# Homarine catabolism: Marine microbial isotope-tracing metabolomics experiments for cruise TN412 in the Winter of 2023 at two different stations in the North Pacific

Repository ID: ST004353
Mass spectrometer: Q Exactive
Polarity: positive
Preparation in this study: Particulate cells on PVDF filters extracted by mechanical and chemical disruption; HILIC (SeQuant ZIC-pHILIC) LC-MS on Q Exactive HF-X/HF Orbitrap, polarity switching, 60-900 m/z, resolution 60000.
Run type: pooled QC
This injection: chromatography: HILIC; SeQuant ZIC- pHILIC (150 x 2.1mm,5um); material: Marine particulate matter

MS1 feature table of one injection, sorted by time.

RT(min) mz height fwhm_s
16.45 115.964 2.6e4 65
16.46 223.945 3.7e4 57
16.46 60.058 2.7e4 4
16.49 239.923 7.4e4 72
16.49 280.895 4.8e4 102
16.51 156.991 4.0e4 82
16.53 189.160 5.7e4 17
16.53 77.039 3.1e4 6
16.57 100.025 2.4e4 28
16.61 358.872 4.8e4 98
16.63 123.041 2.2e5 25
16.64 95.050 1.4e5 53
16.64 81.045 5.4e4 144
16.72 124.087 1.1e5 8
16.75 353.917 2.9e4 99
16.77 238.889 5.0e4 87
16.77 60.058 2.8e4 7
16.79 116.071 1.5e5 27
16.79 304.860 3.3e4 27
16.82 115.087 3.7e4 22
16.85 62.982 1.4e5 63
16.87 95.050 1.3e5 6
16.87 60.058 2.8e4 7
16.96 98.072 2.3e5 32
17.04 123.041 2.4e5 53
17.07 110.072 2.7e4 8
17.09 320.888 2.4e4 31
17.11 193.095 3.9e4 19
17.11 77.039 3.7e4 15
17.17 102.092 1.7e5 108
17.17 275.940 3.9e4 93
17.18 119.069 1.4e5 133
17.18 375.938 2.4e4 42
17.22 476.842 2.9e4 20
17.23 124.087 1.3e5 126
17.28 203.956 3.8e4 62
17.30 164.067 8.3e4 363
17.31 137.984 8.3e4 68
17.31 125.038 3.9e4 100
17.34 69.045 3.6e4 14
